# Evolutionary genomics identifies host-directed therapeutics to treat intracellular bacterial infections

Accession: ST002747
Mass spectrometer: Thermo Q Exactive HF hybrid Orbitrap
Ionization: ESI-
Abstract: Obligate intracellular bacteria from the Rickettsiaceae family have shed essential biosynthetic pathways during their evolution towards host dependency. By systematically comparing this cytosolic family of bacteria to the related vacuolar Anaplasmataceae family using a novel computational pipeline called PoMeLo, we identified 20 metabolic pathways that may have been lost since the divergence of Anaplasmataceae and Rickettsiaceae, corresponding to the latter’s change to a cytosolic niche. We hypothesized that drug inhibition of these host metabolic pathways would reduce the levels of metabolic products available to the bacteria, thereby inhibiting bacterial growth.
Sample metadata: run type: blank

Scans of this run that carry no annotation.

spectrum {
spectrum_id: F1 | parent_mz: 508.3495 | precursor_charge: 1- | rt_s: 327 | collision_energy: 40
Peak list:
61.987:100%
83.085:10%
83.968:12%
250.141:13%
}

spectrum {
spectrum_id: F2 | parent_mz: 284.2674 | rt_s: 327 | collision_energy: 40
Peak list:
61.987:6%
67.973:4%
86.021:4%
284.268:100%
}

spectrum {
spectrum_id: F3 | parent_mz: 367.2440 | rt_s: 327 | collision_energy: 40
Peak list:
208.170:48%
217.001:52%
301.789:100%
}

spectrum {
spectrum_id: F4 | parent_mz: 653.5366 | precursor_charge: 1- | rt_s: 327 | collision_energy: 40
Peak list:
59.013:77%
213.945:17%
249.768:18%
259.842:18%
301.796:100%
593.548:19%
}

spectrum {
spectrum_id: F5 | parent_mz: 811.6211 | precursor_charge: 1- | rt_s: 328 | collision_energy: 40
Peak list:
59.013:28%
61.987:15%
63.032:8%
78.958:14%
241.217:51%
288.293:100%
296.843:8%
430.999:9%
737.586:38%
}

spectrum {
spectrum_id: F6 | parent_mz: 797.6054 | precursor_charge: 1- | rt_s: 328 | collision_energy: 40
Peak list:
78.958:12%
78.964:5%
241.218:43%
288.292:100%
288.325:9%
427.033:6%
737.585:55%
}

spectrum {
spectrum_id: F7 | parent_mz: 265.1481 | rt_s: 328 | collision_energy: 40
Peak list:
76.732:8%
92.421:5%
96.959:100%
265.148:89%
}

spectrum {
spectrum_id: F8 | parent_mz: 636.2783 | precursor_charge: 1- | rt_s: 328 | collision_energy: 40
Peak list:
311.295:100%
636.278:41%
}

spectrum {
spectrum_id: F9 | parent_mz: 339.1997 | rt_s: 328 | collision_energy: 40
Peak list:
80.992:7%
86.025:8%
101.139:6%
183.012:36%
232.828:7%
301.776:14%
311.754:7%
339.199:100%
}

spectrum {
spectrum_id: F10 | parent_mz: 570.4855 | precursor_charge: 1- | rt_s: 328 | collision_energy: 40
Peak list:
57.876:11%
61.987:100%
84.642:14%
100.051:12%
118.377:13%
301.796:38%
}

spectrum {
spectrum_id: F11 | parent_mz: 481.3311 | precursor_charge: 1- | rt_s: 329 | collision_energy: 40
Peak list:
65.493:100%
75.450:97%
87.522:87%
93.162:85%
127.890:78%
169.972:87%
289.845:87%
}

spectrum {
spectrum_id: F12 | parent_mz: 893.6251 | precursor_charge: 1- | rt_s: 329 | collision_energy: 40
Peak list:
86.033:7%
88.020:6%
122.073:7%
141.016:100%
177.796:9%
276.803:7%
301.789:27%
755.746:9%
868.141:9%
}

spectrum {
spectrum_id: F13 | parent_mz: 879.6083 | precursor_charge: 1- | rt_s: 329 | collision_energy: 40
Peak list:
127.000:100%
157.988:6%
167.048:6%
204.199:6%
301.792:32%
}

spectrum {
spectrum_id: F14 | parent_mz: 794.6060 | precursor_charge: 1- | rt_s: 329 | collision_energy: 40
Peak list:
80.084:17%
131.075:15%
241.217:53%
288.293:100%
301.795:25%
514.296:19%
605.218:16%
737.579:49%
}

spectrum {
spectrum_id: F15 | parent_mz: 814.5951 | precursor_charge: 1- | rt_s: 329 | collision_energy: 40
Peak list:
59.013:3%
61.987:100%
190.190:3%
288.293:4%
289.296:5%
301.769:5%
301.811:6%
689.711:2%
723.275:3%
}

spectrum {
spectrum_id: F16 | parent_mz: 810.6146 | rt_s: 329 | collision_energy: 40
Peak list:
59.013:19%
78.958:10%
124.926:6%
241.217:35%
287.286:100%
299.098:7%
301.799:32%
446.426:8%
736.570:31%
769.439:8%
}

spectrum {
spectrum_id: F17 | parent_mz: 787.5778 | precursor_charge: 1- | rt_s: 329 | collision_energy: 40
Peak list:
61.970:13%
66.081:14%
97.910:15%
102.973:15%
237.961:16%
241.217:60%
288.293:100%
353.217:17%
479.550:15%
737.585:52%
}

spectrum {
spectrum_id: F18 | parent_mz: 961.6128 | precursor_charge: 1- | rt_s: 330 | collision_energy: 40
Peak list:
127.000:100%
141.016:30%
142.139:15%
157.901:14%
301.781:69%
450.087:15%
492.500:16%
546.512:15%
931.971:15%
}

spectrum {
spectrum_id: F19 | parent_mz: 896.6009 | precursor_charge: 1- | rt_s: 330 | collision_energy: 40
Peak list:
108.960:26%
113.140:25%
143.990:100%
230.981:33%
301.786:43%
427.342:33%
474.074:35%
475.479:34%
480.353:33%
495.563:32%
}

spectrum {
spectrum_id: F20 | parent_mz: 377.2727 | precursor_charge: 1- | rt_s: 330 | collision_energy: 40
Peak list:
50.377:51%
50.524:46%
106.944:58%
110.748:60%
114.324:58%
114.880:62%
175.392:55%
250.692:55%
301.783:100%
}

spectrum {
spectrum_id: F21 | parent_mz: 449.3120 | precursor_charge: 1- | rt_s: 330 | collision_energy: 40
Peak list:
83.006:35%
89.882:38%
301.783:100%
326.331:54%
}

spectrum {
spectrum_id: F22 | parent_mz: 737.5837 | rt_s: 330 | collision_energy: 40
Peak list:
78.958:7%
152.161:2%
163.952:2%
168.043:3%
241.217:35%
288.292:100%
288.330:5%
402.855:2%
466.295:2%
583.613:2%
600.073:2%
737.578:17%
}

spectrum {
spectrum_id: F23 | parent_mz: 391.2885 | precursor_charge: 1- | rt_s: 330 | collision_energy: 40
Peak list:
59.013:100%
331.267:2%
}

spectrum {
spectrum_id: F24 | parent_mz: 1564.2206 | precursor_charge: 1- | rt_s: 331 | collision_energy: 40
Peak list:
168.042:3%
241.217:36%
287.288:4%
288.293:95%
288.329:4%
301.794:3%
627.701:2%
736.576:3%
737.584:100%
1023.502:2%
}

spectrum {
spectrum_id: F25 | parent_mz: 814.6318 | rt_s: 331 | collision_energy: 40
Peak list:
59.013:5%
61.987:100%
78.958:2%
81.892:2%
241.218:3%
259.291:2%
288.292:5%
289.296:8%
290.299:5%
301.761:3%
301.801:21%
513.359:3%
713.646:2%
740.592:7%
}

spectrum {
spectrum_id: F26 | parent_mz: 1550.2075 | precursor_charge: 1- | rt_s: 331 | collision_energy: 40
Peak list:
107.155:3%
110.318:3%
141.006:3%
189.316:3%
193.307:3%
236.797:3%
241.217:38%
287.287:5%
287.912:3%
288.263:2%
288.293:87%
288.329:4%
289.294:3%
301.789:18%
301.823:4%
319.642:3%
453.499:3%
466.289:4%
639.168:3%
647.877:3%
736.581:5%
737.584:100%
797.603:5%
}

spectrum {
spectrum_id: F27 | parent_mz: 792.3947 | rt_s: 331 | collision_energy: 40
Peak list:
301.788:63%
391.395:100%
453.394:32%
472.080:34%
615.316:35%
662.528:29%
}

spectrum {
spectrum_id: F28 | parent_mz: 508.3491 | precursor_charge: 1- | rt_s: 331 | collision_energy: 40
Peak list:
59.013:40%
61.987:100%
125.089:20%
301.804:29%
425.256:20%
493.475:20%
}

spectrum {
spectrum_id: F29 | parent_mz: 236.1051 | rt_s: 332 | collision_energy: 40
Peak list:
94.113:11%
177.092:37%
192.115:25%
201.166:11%
236.105:100%
}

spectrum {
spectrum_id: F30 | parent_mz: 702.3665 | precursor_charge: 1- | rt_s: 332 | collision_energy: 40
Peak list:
50.978:11%
68.031:12%
68.994:100%
99.962:16%
112.984:46%
125.035:12%
236.147:12%
243.281:13%
252.745:12%
301.793:19%
}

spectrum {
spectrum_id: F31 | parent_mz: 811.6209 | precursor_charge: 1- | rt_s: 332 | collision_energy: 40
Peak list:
59.013:23%
78.958:8%
168.042:3%
224.069:2%
241.217:37%
288.292:100%
466.293:3%
737.583:35%
}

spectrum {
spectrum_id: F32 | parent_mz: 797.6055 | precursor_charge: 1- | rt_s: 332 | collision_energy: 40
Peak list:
78.958:8%
168.042:2%
241.189:2%
241.217:37%
241.244:2%
288.292:100%
466.293:2%
737.584:42%
}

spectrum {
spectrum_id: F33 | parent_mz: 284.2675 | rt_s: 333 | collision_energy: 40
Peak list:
55.688:4%
57.000:3%
58.218:4%
73.966:4%
113.178:4%
116.677:3%
118.220:4%
121.339:4%
284.268:100%
}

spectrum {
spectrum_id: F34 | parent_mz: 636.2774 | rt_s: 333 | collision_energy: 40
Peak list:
99.949:13%
111.122:13%
154.077:11%
159.123:13%
212.073:11%
235.091:11%
301.792:30%
311.296:100%
636.279:51%
}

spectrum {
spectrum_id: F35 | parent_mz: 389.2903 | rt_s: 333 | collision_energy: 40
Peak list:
59.013:81%
107.450:25%
228.215:25%
301.778:100%
}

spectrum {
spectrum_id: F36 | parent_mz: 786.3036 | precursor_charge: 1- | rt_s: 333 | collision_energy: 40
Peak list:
61.987:100%
301.776:64%
301.809:65%
506.897:45%
}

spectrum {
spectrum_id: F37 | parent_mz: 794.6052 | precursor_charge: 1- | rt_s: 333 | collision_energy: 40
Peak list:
241.217:44%
288.292:100%
301.803:49%
385.222:10%
737.578:55%
}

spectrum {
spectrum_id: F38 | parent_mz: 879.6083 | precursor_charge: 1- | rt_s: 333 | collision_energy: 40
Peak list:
97.082:5%
127.000:100%
133.926:5%
225.947:6%
288.291:6%
301.793:26%
376.211:5%
387.056:5%
467.686:5%
731.302:5%
832.592:5%
}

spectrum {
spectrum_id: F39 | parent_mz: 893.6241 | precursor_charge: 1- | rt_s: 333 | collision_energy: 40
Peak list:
98.076:4%
99.991:5%
141.016:100%
144.101:4%
301.779:7%
505.182:5%
737.576:5%
}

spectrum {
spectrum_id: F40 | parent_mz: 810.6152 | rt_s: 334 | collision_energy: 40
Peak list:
59.013:26%
85.061:6%
104.966:6%
241.217:41%
287.286:100%
301.796:34%
550.872:7%
736.576:31%
}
